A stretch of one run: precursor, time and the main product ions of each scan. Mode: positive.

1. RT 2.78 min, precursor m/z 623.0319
```text
540.0035 <100>
623.0310 <84>
477.9846 <37>
558.0148 <33>
393.9628 <24>
475.9883 <23>
455.9823 <20>
413.9692 <15>
415.9654 <13>
331.9423 <11>
```

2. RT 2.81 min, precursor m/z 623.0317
```text
540.0038 <100>
623.0307 <87>
477.9849 <36>
558.0155 <35>
393.9630 <24>
475.9894 <23>
455.9823 <21>
415.9650 <16>
413.9706 <15>
331.9426 <13>
```

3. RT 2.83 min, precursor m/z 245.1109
```text
154.0473 <100>
120.0501 <54>
172.0881 <19>
70.0262 <16>
153.0394 <13>
103.0214 <8>
98.0258 <8>
217.1135 <8>
245.1110 <7>
155.0501 <6>
```

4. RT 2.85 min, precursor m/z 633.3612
```text
211.1239 <100>
183.1262 <99>
292.1153 <67>
633.3606 <65>
293.1005 <64>
339.1919 <53>
310.1273 <51>
520.2734 <42>
86.0603 <23>
242.1322 <21>
```

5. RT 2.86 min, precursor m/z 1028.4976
```text
502.2472 <100>
713.3481 <91>
1028.4967 <78>
212.0834 <33>
714.3519 <32>
422.2342 <27>
503.2514 <23>
737.3848 <22>
394.2380 <10>
309.1442 <10>
```

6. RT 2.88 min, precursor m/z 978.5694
```text
978.5683 <100>
244.1119 <46>
735.4437 <32>
440.2444 <25>
539.3170 <16>
736.4468 <13>
426.2292 <10>
707.4499 <7>
622.3547 <7>
441.2466 <6>
```

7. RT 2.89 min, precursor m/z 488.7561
```text
229.1362 <100>
245.1114 <63>
244.1117 <34>
136.0469 <22>
147.0491 <16>
235.1264 <14>
70.0260 <12>
129.0731 <11>
120.0503 <10>
227.0835 <10>
```

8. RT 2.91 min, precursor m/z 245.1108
```text
154.0473 <100>
120.0499 <95>
98.0258 <30>
70.0259 <18>
172.0876 <17>
153.0394 <15>
103.0209 <12>
245.1105 <7>
121.0536 <7>
217.1135 <6>
```

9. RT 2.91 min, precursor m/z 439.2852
```text
229.1357 <100>
326.1953 <64>
183.1261 <21>
70.0262 <19>
230.1389 <17>
327.1985 <15>
211.1234 <12>
86.0603 <10>
126.0254 <8>
98.0257 <8>
```

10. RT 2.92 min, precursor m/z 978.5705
```text
976.5614 <100>
244.1111 <99>
285.1412 <72>
189.0641 <61>
171.0514 <50>
155.0550 <48>
735.4401 <45>
411.2281 <43>
440.2444 <43>
737.4698 <37>
```

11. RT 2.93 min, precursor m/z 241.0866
```text
120.0501 <100>
154.0473 <99>
98.0253 <27>
103.0202 <20>
70.0260 <19>
153.0387 <16>
172.0881 <12>
98.9413 <6>
126.0494 <6>
217.1126 <6>
```

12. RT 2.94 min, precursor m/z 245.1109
```text
120.0500 <100>
154.0473 <100>
98.0260 <30>
172.0878 <17>
70.0260 <17>
153.0395 <15>
103.0208 <11>
245.1101 <9>
121.0532 <6>
217.1136 <5>
```

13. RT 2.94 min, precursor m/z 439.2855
```text
229.1358 <100>
326.1957 <65>
183.1258 <23>
70.0260 <16>
230.1392 <15>
211.1238 <14>
327.1984 <13>
86.0601 <9>
98.0262 <9>
126.0253 <7>
```

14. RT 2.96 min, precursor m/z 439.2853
```text
229.1360 <100>
183.1260 <64>
326.1952 <55>
70.0258 <30>
211.1239 <29>
86.0602 <18>
230.1388 <17>
327.1984 <11>
98.0261 <10>
126.0251 <10>
```

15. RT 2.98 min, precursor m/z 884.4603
```text
884.4582 <100>
710.3578 <40>
516.2818 <38>
597.2684 <22>
229.0815 <22>
711.3582 <15>
342.1739 <13>
244.1113 <12>
521.2716 <11>
682.3599 <11>
```

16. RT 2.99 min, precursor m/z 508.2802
```text
244.1481 <100>
136.0470 <91>
337.2124 <81>
217.1134 <75>
365.2087 <50>
155.0556 <44>
183.1261 <39>
233.1098 <38>
261.1067 <36>
245.1105 <32>
```

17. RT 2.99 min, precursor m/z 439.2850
```text
229.1361 <100>
183.1259 <76>
211.1237 <49>
326.1958 <31>
70.0262 <19>
230.1389 <16>
86.0605 <12>
184.1294 <10>
120.0505 <9>
116.0389 <8>
```

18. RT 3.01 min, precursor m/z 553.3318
```text
326.1956 <100>
229.1360 <91>
200.1187 <24>
327.1990 <23>
70.0263 <17>
129.0732 <14>
230.1402 <13>
86.0608 <11>
110.0388 <9>
183.1263 <8>
```

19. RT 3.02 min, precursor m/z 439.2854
```text
229.1360 <100>
183.1262 <59>
211.1238 <28>
70.0260 <27>
230.1391 <14>
184.1293 <9>
116.0393 <6>
86.0602 <6>
326.1959 <5>
212.1265 <4>
```

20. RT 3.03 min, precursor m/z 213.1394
```text
140.1154 <100>
72.0429 <40>
154.0468 <39>
86.0615 <34>
114.0584 <29>
138.0992 <28>
211.1217 <24>
70.0263 <22>
98.0257 <16>
113.0034 <14>
```

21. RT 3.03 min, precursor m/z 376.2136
```text
120.0499 <100>
183.1259 <57>
263.1227 <34>
70.0258 <32>
183.0895 <21>
86.0602 <18>
166.0618 <17>
110.0397 <11>
211.1231 <11>
279.1538 <10>
```

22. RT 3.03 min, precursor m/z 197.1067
```text
154.0478 <100>
124.0825 <34>
197.1075 <26>
169.1097 <24>
98.0265 <24>
70.0253 <23>
98.9418 <19>
153.0390 <15>
132.9298 <13>
100.0420 <10>
```

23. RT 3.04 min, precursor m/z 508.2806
```text
229.1358 <100>
136.0473 <86>
244.1482 <61>
337.2120 <57>
217.1131 <55>
155.0553 <45>
183.1262 <36>
70.0263 <36>
365.2079 <34>
252.1183 <29>
```

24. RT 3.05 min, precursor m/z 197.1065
```text
154.0474 <100>
124.0821 <57>
70.0269 <46>
197.1052 <45>
98.0248 <37>
153.0385 <19>
169.1090 <19>
98.9411 <18>
141.1141 <15>
150.9468 <10>
```

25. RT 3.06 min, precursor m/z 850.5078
```text
850.5059 <100>
539.3151 <70>
735.4424 <44>
426.2278 <37>
171.0519 <28>
197.1072 <24>
189.0659 <23>
155.0553 <23>
736.4457 <21>
129.0724 <19>
```

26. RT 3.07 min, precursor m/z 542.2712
```text
263.1230 <100>
169.1090 <34>
70.0259 <22>
264.1266 <19>
129.0726 <17>
136.0472 <16>
226.1356 <16>
197.1069 <16>
84.0441 <13>
326.1587 <12>
```

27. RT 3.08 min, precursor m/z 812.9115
```text
263.1229 <100>
812.9102 <71>
264.1263 <14>
166.0612 <13>
326.1600 <10>
681.8447 <10>
341.1707 <9>
405.1743 <9>
129.0728 <9>
682.3439 <8>
```

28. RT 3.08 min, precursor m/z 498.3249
```text
155.0555 <100>
127.0573 <52>
268.1506 <33>
240.1525 <21>
156.0581 <12>
183.1261 <11>
269.1534 <8>
339.2287 <8>
70.0261 <8>
129.0728 <8>
```

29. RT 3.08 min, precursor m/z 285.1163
```text
285.1161 <100>
130.9711 <36>
148.9849 <22>
166.9975 <10>
191.0013 <9>
110.0396 <8>
209.0104 <7>
84.0438 <6>
199.0650 <6>
130.0354 <5>
```

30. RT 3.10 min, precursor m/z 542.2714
```text
263.1231 <100>
169.1091 <36>
70.0260 <26>
129.0728 <22>
136.0472 <19>
197.1072 <18>
264.1266 <18>
226.1364 <18>
84.0443 <15>
120.0499 <14>
```

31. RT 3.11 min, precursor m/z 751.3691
```text
489.2308 <100>
263.1228 <96>
326.1591 <71>
751.3699 <70>
261.1077 <64>
360.1815 <41>
197.1061 <40>
233.1100 <38>
490.2329 <36>
166.0614 <32>
```

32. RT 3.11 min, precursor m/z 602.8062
```text
183.1260 <100>
136.0470 <96>
211.1236 <96>
263.1220 <80>
392.2093 <67>
227.0842 <64>
171.0521 <62>
129.0730 <61>
70.0266 <57>
120.0502 <49>
```

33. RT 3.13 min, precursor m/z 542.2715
```text
263.1231 <100>
169.1091 <30>
70.0262 <27>
129.0728 <22>
136.0474 <17>
226.1371 <17>
197.1064 <17>
264.1256 <16>
120.0497 <14>
84.0444 <13>
```

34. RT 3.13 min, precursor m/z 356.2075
```text
86.0607 <100>
197.1063 <67>
129.0350 <32>
84.0072 <25>
110.0401 <22>
132.0732 <19>
84.0428 <16>
130.0367 <12>
129.0730 <10>
198.1113 <10>
```

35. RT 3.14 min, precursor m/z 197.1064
```text
154.0472 <100>
124.0824 <61>
70.0255 <47>
98.0256 <46>
197.1062 <41>
169.1091 <40>
153.0388 <19>
72.0422 <16>
137.0412 <12>
132.9296 <11>
```

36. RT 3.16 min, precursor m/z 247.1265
```text
120.0500 <100>
174.1035 <52>
113.0019 <14>
103.0201 <11>
156.0634 <9>
154.0475 <7>
105.0371 <7>
117.0394 <7>
129.0406 <5>
219.1300 <5>
```

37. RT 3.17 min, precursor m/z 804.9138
```text
263.1232 <100>
804.9126 <55>
264.1260 <17>
389.1775 <17>
166.0614 <12>
129.0725 <11>
633.3105 <10>
226.1351 <9>
588.3030 <8>
673.8440 <7>
```

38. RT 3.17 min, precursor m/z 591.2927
```text
263.1228 <100>
226.0992 <20>
264.1253 <19>
169.1093 <19>
226.1368 <19>
70.0259 <18>
209.0719 <18>
129.0728 <17>
181.0740 <16>
120.0497 <15>
```

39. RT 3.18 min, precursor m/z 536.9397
```text
263.1231 <100>
129.0728 <29>
169.1093 <26>
226.1361 <25>
70.0261 <23>
264.1265 <19>
84.0443 <18>
389.1774 <16>
217.1141 <15>
120.0502 <15>
```

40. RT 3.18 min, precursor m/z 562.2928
```text
263.1230 <100>
264.1260 <18>
120.0503 <18>
536.2841 <17>
226.1359 <15>
70.0260 <12>
326.1596 <12>
217.1138 <10>
166.0616 <10>
129.0731 <8>
```

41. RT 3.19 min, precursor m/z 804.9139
```text
263.1234 <100>
804.9141 <47>
389.1772 <17>
264.1270 <17>
129.0721 <13>
166.0613 <13>
226.1362 <11>
633.3109 <10>
240.1165 <9>
70.0256 <8>
```

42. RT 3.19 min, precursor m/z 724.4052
```text
365.2088 <100>
480.2766 <98>
337.2124 <91>
724.4043 <39>
183.1265 <33>
481.2801 <29>
155.0550 <25>
366.2123 <23>
252.1182 <22>
245.1110 <20>
```

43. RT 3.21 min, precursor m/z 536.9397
```text
263.1227 <100>
129.0725 <30>
169.1090 <29>
70.0261 <28>
226.1361 <24>
264.1263 <19>
84.0446 <19>
136.0475 <15>
389.1779 <15>
217.1137 <15>
```

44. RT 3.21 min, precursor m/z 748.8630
```text
263.1228 <100>
196.0390 <22>
277.0702 <21>
264.1262 <17>
217.1133 <13>
226.1367 <13>
166.0614 <12>
714.3837 <11>
259.0586 <10>
746.3866 <7>
```

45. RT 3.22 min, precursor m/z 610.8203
```text
263.1231 <100>
217.1139 <62>
226.1360 <32>
245.1106 <26>
264.1267 <18>
70.0259 <17>
166.0619 <13>
120.0501 <12>
129.0727 <12>
326.1601 <12>
```

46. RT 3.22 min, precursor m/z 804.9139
```text
263.1230 <100>
804.9131 <46>
264.1263 <21>
389.1758 <16>
129.0727 <15>
166.0613 <13>
120.0509 <12>
226.1355 <10>
326.1591 <9>
588.3018 <9>
```

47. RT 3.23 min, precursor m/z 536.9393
```text
263.1230 <100>
169.1091 <29>
129.0731 <27>
70.0261 <25>
226.1359 <25>
264.1266 <19>
84.0443 <18>
120.0502 <16>
136.0471 <16>
217.1139 <15>
```

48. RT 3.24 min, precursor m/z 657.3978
```text
360.1818 <100>
263.1230 <54>
361.1845 <27>
199.1225 <15>
264.1259 <10>
171.1251 <8>
197.1067 <5>
169.1092 <4>
459.2531 <4>
362.1877 <4>
```

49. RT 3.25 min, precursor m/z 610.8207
```text
263.1227 <100>
217.1133 <46>
70.0263 <30>
245.1116 <29>
226.1362 <26>
129.0721 <24>
169.1097 <24>
136.0475 <21>
120.0493 <21>
264.1271 <19>
```

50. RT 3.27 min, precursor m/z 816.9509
```text
351.1929 <100>
816.9490 <98>
379.1892 <72>
478.2610 <70>
266.0981 <28>
450.2665 <26>
352.1956 <21>
380.1902 <18>
479.2637 <17>
263.1242 <16>
```

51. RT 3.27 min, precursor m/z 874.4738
```text
874.4736 <100>
351.1926 <68>
478.2630 <54>
379.1899 <46>
263.1240 <22>
450.2633 <22>
266.0994 <20>
341.1699 <15>
479.2672 <14>
226.1004 <14>
```

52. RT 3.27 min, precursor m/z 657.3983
```text
360.1821 <100>
263.1233 <57>
361.1851 <24>
199.1230 <16>
264.1259 <10>
171.1244 <7>
197.1073 <7>
169.1097 <6>
70.0257 <6>
120.0506 <6>
```

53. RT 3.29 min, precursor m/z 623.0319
```text
540.0035 <100>
623.0318 <85>
477.9846 <40>
558.0142 <34>
393.9625 <24>
475.9891 <24>
455.9823 <20>
413.9692 <16>
415.9662 <14>
331.9427 <11>
```

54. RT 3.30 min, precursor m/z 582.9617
```text
263.1229 <100>
70.0261 <27>
129.0729 <21>
110.0388 <20>
169.1091 <20>
226.1371 <18>
264.1273 <17>
266.1461 <14>
120.0502 <13>
197.1074 <13>
```

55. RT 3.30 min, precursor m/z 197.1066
```text
154.0468 <100>
124.0824 <73>
70.0263 <57>
169.1089 <51>
98.0264 <43>
72.0425 <36>
153.0399 <33>
197.1067 <31>
100.0418 <20>
132.9301 <12>
```

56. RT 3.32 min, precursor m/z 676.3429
```text
263.1230 <100>
264.1264 <19>
226.1361 <16>
376.1601 <15>
166.0614 <11>
217.1136 <11>
120.0502 <10>
70.0262 <9>
676.3425 <9>
104.0201 <8>
```

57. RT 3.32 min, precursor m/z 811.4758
```text
360.1819 <100>
361.1850 <23>
353.2082 <22>
263.1233 <21>
452.2808 <18>
254.1335 <15>
325.2120 <14>
424.2856 <13>
453.2841 <6>
811.4737 <6>
```

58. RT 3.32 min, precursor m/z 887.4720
```text
887.4706 <100>
480.2774 <50>
365.2088 <44>
337.2129 <32>
772.4065 <14>
481.2805 <13>
627.3511 <9>
366.2126 <9>
261.1075 <8>
183.1265 <7>
```

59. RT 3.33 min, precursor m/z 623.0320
```text
540.0037 <100>
623.0319 <87>
477.9846 <37>
558.0142 <33>
393.9625 <23>
475.9893 <22>
455.9826 <21>
415.9656 <14>
413.9697 <14>
331.9426 <12>
```

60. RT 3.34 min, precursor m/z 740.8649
```text
263.1232 <100>
217.1138 <20>
264.1263 <19>
226.1361 <16>
233.0771 <14>
714.3846 <13>
245.1108 <12>
185.0692 <10>
166.0615 <10>
610.8196 <8>
```

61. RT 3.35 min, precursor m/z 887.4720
```text
887.4713 <100>
480.2775 <51>
365.2089 <46>
337.2130 <33>
772.4058 <13>
481.2806 <13>
627.3510 <10>
366.2120 <9>
261.1076 <8>
183.1261 <8>
```

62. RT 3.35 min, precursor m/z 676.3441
```text
263.1228 <100>
460.2869 <23>
189.0650 <22>
264.1258 <17>
488.2821 <17>
375.1931 <14>
226.1360 <13>
376.1605 <12>
120.0503 <12>
166.0611 <11>
```

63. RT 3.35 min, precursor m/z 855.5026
```text
360.1820 <100>
397.2364 <35>
496.3085 <33>
263.1232 <24>
361.1854 <22>
298.1635 <18>
855.5036 <13>
497.3112 <11>
398.2386 <8>
296.1831 <8>
```

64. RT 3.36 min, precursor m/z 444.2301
```text
116.0391 <100>
155.0554 <42>
70.0260 <37>
261.1078 <28>
183.1267 <27>
337.2126 <27>
245.1111 <26>
233.1097 <25>
136.0470 <21>
120.0500 <20>
```

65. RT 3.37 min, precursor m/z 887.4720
```text
887.4708 <100>
480.2777 <60>
365.2094 <59>
337.2129 <45>
481.2805 <16>
772.4062 <13>
261.1080 <12>
366.2122 <12>
627.3505 <11>
233.1102 <11>
```

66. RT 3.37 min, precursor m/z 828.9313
```text
341.1711 <100>
244.1120 <26>
673.3386 <23>
434.1970 <21>
342.1740 <21>
226.0995 <18>
526.2673 <12>
644.3402 <11>
674.3417 <10>
645.3436 <10>
```

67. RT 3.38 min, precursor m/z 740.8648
```text
263.1234 <100>
217.1134 <23>
264.1266 <19>
226.1364 <14>
233.0768 <13>
714.3856 <12>
245.1114 <11>
166.0612 <10>
185.0692 <9>
351.1936 <8>
```

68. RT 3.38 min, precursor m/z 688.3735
```text
169.1091 <100>
437.1978 <74>
338.1239 <60>
409.2011 <53>
116.0397 <25>
197.1074 <24>
438.2009 <20>
550.2851 <15>
263.1236 <14>
573.3138 <12>
```

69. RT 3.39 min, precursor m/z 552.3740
```text
229.1361 <100>
211.1237 <53>
183.1261 <41>
230.1395 <14>
70.0262 <10>
324.2159 <10>
552.3721 <9>
212.1272 <8>
342.2277 <6>
184.1297 <6>
```

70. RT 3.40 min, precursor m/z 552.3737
```text
229.1360 <100>
211.1238 <51>
183.1263 <45>
230.1390 <16>
70.0261 <14>
324.2168 <9>
552.3737 <8>
86.0601 <7>
212.1271 <7>
184.1294 <6>
```

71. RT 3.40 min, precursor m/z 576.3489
```text
404.7192 <100>
405.2206 <66>
231.1519 <55>
390.7213 <46>
86.0605 <42>
183.1263 <35>
447.2654 <31>
461.2653 <30>
211.1240 <27>
391.2231 <26>
```

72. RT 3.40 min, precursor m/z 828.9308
```text
341.1711 <100>
244.1118 <28>
673.3392 <25>
342.1747 <21>
434.1972 <21>
226.0999 <18>
526.2674 <12>
644.3411 <11>
645.3430 <10>
674.3410 <8>
```

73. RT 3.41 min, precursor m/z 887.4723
```text
887.4714 <100>
480.2776 <63>
365.2093 <60>
337.2123 <44>
481.2792 <16>
772.4062 <14>
261.1069 <13>
627.3503 <12>
183.1270 <12>
155.0552 <11>
```

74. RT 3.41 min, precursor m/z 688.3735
```text
169.1089 <100>
437.1968 <64>
409.2015 <55>
338.1242 <53>
263.1222 <46>
120.0499 <34>
116.0392 <29>
197.1070 <25>
171.0519 <21>
438.2015 <20>
```

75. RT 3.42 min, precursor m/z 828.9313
```text
341.1713 <100>
244.1118 <26>
673.3393 <23>
342.1741 <21>
434.1973 <20>
226.0994 <17>
526.2677 <12>
645.3433 <11>
644.3414 <11>
674.3424 <9>
```

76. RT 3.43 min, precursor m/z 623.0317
```text
540.0035 <100>
623.0312 <93>
477.9846 <40>
558.0145 <33>
475.9900 <24>
393.9622 <22>
455.9827 <18>
415.9657 <14>
413.9691 <14>
331.9417 <12>
```

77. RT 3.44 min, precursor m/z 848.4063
```text
848.4050 <100>
341.1724 <21>
663.8137 <12>
664.3162 <9>
677.8116 <9>
226.1013 <8>
434.1959 <8>
839.3864 <7>
839.8940 <7>
244.1116 <6>
```

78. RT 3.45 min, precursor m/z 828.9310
```text
341.1713 <100>
244.1120 <27>
673.3393 <21>
342.1744 <21>
434.1977 <21>
226.0997 <16>
526.2666 <11>
645.3442 <9>
644.3404 <9>
674.3406 <9>
```

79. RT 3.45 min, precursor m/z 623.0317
```text
540.0038 <100>
623.0317 <87>
477.9855 <37>
558.0151 <34>
393.9629 <24>
475.9888 <24>
455.9825 <20>
413.9696 <14>
415.9662 <14>
331.9425 <12>
```

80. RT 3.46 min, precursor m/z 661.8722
```text
245.0960 <100>
583.3234 <22>
496.3085 <21>
397.2361 <19>
246.0989 <17>
298.1628 <11>
342.1707 <10>
455.2601 <9>
263.1230 <9>
360.1829 <8>
```

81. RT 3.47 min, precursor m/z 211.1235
```text
70.0258 <100>
138.0993 <97>
211.1234 <95>
154.0471 <81>
98.0263 <62>
183.1262 <49>
114.0591 <39>
194.0948 <22>
155.1268 <21>
86.0598 <20>
```

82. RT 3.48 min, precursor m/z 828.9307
```text
341.1711 <100>
244.1115 <31>
673.3385 <21>
342.1734 <20>
434.1963 <20>
226.0995 <19>
526.2664 <12>
645.3442 <11>
674.3418 <10>
644.3376 <10>
```

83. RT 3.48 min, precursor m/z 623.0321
```text
540.0034 <100>
623.0309 <88>
477.9843 <38>
558.0148 <31>
393.9624 <22>
475.9883 <21>
455.9826 <19>
415.9654 <13>
413.9699 <13>
331.9426 <12>
```

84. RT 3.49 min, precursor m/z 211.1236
```text
138.0992 <100>
211.1230 <95>
154.0476 <87>
98.0265 <76>
70.0260 <68>
183.1258 <45>
114.0596 <43>
86.0602 <24>
110.0265 <18>
155.1281 <16>
```

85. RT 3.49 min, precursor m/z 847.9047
```text
847.9053 <100>
263.1234 <21>
341.1715 <15>
360.1819 <13>
120.0501 <12>
663.8177 <12>
226.1007 <12>
189.0646 <11>
209.0734 <11>
70.0260 <10>
```

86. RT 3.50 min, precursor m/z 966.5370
```text
360.1820 <100>
361.1855 <23>
508.2731 <21>
409.2009 <16>
263.1233 <16>
607.3445 <9>
509.2763 <6>
381.2050 <6>
480.2781 <5>
410.2036 <4>
```

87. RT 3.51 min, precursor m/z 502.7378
```text
502.7375 <100>
429.2014 <87>
120.0502 <63>
429.7022 <50>
407.1878 <48>
407.6888 <26>
420.1948 <19>
480.7238 <18>
358.6586 <18>
396.6945 <16>
```

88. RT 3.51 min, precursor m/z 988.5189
```text
988.5172 <100>
360.1816 <39>
960.4566 <12>
361.1856 <10>
263.1233 <7>
961.4589 <7>
508.2734 <5>
409.2015 <4>
841.4470 <3>
607.3464 <2>
```

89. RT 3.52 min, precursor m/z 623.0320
```text
540.0035 <100>
623.0314 <87>
477.9843 <39>
558.0143 <32>
475.9891 <22>
393.9625 <22>
455.9823 <20>
413.9690 <15>
415.9651 <13>
331.9424 <11>
```

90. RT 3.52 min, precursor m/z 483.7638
```text
263.1234 <100>
360.1810 <78>
296.1836 <66>
169.1089 <63>
197.1071 <50>
395.2573 <47>
409.1996 <40>
381.2056 <27>
70.0262 <27>
310.1267 <23>
```

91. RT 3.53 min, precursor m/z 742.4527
```text
211.1240 <100>
441.3011 <80>
183.1264 <78>
155.0554 <47>
324.2167 <40>
231.1521 <32>
742.4520 <32>
399.1949 <28>
625.3702 <28>
512.2831 <28>
```

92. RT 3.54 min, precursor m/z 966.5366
```text
360.1818 <100>
361.1851 <22>
508.2729 <20>
409.2011 <16>
263.1232 <15>
607.3443 <8>
509.2754 <6>
381.2049 <5>
480.2778 <5>
410.2041 <3>
```

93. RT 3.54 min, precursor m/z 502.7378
```text
502.7384 <100>
120.0498 <91>
429.2012 <81>
429.7031 <55>
407.1876 <50>
167.0566 <41>
420.1989 <36>
407.6882 <32>
358.6595 <24>
480.7256 <22>
```

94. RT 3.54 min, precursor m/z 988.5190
```text
988.5180 <100>
360.1816 <17>
361.1850 <7>
960.4601 <5>
263.1226 <5>
189.0646 <4>
841.4495 <4>
508.2726 <3>
961.4559 <3>
409.2004 <3>
```

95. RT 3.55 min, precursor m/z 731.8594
```text
263.1230 <100>
226.1360 <20>
264.1262 <16>
714.3822 <14>
217.1138 <14>
166.0610 <9>
340.1217 <9>
70.0260 <7>
715.3896 <5>
326.1591 <5>
```

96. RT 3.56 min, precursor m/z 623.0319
```text
540.0037 <100>
623.0319 <96>
477.9846 <38>
558.0152 <34>
393.9627 <22>
475.9891 <22>
455.9818 <19>
415.9654 <13>
413.9698 <13>
331.9421 <12>
```

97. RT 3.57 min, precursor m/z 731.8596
```text
263.1228 <100>
226.1352 <20>
264.1259 <17>
217.1141 <15>
714.3821 <13>
70.0262 <12>
622.0286 <11>
644.0129 <10>
129.0724 <7>
166.0610 <7>
```

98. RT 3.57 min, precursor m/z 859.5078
```text
859.5092 <100>
258.0919 <98>
169.1091 <93>
731.4575 <84>
197.1066 <83>
730.9557 <78>
231.1514 <74>
441.2998 <73>
230.0947 <68>
211.1238 <58>
```

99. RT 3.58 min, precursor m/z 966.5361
```text
360.1828 <100>
508.2722 <24>
361.1858 <24>
263.1245 <23>
409.2022 <22>
120.0502 <12>
189.0642 <9>
509.2806 <8>
70.0266 <8>
86.0605 <8>
```

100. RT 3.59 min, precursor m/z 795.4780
```text
795.4774 <100>
231.1519 <90>
280.1514 <68>
441.3017 <55>
211.1237 <48>
86.0604 <48>
393.2412 <41>
326.1590 <40>
183.1268 <36>
199.0860 <35>
```

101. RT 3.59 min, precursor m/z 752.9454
```text
360.1819 <100>
263.1230 <33>
361.1848 <26>
264.1261 <6>
751.4390 <6>
638.3504 <4>
362.1880 <4>
459.2554 <3>
195.0905 <2>
211.1242 <2>
```

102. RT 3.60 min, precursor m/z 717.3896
```text
245.0959 <100>
409.2011 <60>
583.3232 <51>
508.2727 <50>
381.2055 <26>
169.1091 <21>
584.3264 <20>
310.1272 <20>
455.2609 <17>
509.2764 <15>
```

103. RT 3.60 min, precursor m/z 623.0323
```text
540.0035 <100>
623.0315 <91>
477.9849 <39>
558.0148 <35>
393.9626 <22>
475.9890 <22>
455.9819 <20>
415.9655 <13>
413.9699 <13>
331.9422 <12>
```

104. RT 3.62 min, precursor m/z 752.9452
```text
360.1820 <100>
263.1234 <33>
361.1849 <25>
264.1264 <6>
751.4391 <5>
638.3525 <4>
362.1877 <3>
195.0916 <3>
459.2561 <3>
211.1229 <2>
```

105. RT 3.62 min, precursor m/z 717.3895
```text
245.0961 <100>
409.2003 <57>
508.2746 <47>
583.3224 <46>
381.2046 <27>
169.1088 <24>
189.0647 <21>
455.2606 <19>
584.3218 <18>
310.1277 <16>
```

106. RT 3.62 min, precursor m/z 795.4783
```text
231.1517 <100>
795.4750 <66>
86.0608 <60>
280.1510 <55>
211.1231 <53>
441.2998 <48>
189.0634 <41>
183.1269 <38>
439.2501 <34>
227.0849 <29>
```

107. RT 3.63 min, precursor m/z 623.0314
```text
540.0038 <100>
623.0316 <83>
477.9854 <40>
558.0141 <33>
393.9627 <24>
475.9894 <21>
455.9820 <20>
413.9702 <13>
415.9660 <13>
331.9435 <13>
```

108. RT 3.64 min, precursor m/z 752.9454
```text
360.1819 <100>
263.1233 <40>
361.1848 <25>
264.1261 <7>
751.4369 <6>
638.3515 <5>
362.1883 <4>
459.2549 <3>
70.0262 <3>
211.1244 <3>
```

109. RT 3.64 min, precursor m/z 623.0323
```text
540.0038 <100>
623.0314 <91>
477.9845 <38>
558.0148 <31>
475.9894 <22>
393.9624 <22>
455.9826 <18>
415.9650 <14>
413.9695 <14>
331.9424 <11>
```

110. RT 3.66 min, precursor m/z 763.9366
```text
360.1822 <100>
707.8920 <34>
263.1234 <34>
707.3917 <31>
361.1858 <23>
211.1243 <20>
183.1273 <18>
189.0648 <17>
708.3954 <16>
763.9367 <15>
```

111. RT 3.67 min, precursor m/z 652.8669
```text
409.2014 <100>
508.2728 <77>
583.3225 <65>
169.1089 <61>
381.2043 <57>
342.1707 <51>
455.2596 <48>
310.1280 <44>
116.0391 <40>
227.0843 <28>
```

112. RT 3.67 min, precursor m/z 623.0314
```text
540.0037 <100>
623.0318 <89>
477.9845 <38>
558.0151 <34>
475.9892 <23>
393.9633 <23>
455.9822 <20>
413.9701 <16>
415.9662 <14>
331.9427 <12>
```

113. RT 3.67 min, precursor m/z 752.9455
```text
360.1818 <100>
263.1229 <37>
361.1843 <27>
264.1263 <9>
751.4409 <5>
211.1240 <4>
362.1854 <4>
183.1262 <4>
638.3505 <4>
189.0650 <4>
```

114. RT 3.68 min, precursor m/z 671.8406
```text
671.8393 <100>
623.3124 <88>
623.8124 <53>
536.2810 <35>
624.3165 <33>
183.1270 <33>
536.7786 <27>
614.8055 <27>
600.8091 <24>
211.1242 <23>
```

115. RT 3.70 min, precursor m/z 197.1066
```text
154.0470 <100>
98.0263 <52>
124.0812 <48>
70.0260 <41>
197.1064 <40>
169.1088 <34>
98.9412 <16>
141.1106 <14>
137.0413 <13>
153.0410 <12>
```

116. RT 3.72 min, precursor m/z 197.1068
```text
154.0477 <100>
124.0831 <51>
98.0261 <40>
70.0264 <37>
197.1067 <35>
169.1096 <22>
141.1110 <20>
100.0416 <13>
98.9400 <13>
124.9895 <11>
```

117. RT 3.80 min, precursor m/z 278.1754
```text
191.0633 <100>
233.1140 <69>
218.0892 <66>
117.0387 <58>
205.0799 <52>
105.0369 <51>
91.0189 <45>
155.0593 <36>
179.0617 <34>
203.0647 <32>
```

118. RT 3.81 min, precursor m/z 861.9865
```text
861.9852 <100>
437.1952 <10>
169.1089 <7>
409.2025 <6>
231.1522 <6>
86.0600 <5>
812.4496 <5>
338.1273 <5>
812.9539 <4>
120.0505 <4>
```

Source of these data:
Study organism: Skin microbe isolates
MS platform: impact HD
Preparation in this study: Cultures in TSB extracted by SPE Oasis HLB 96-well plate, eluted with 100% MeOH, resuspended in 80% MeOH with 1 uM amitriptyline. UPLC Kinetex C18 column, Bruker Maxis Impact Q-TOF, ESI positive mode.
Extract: SPE HLB, 100% MeOH elution
Medium: TSB
Setting: human skin isolate
Material: culture extract of skin isolate
Data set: Human Skin Microbiome Isolates
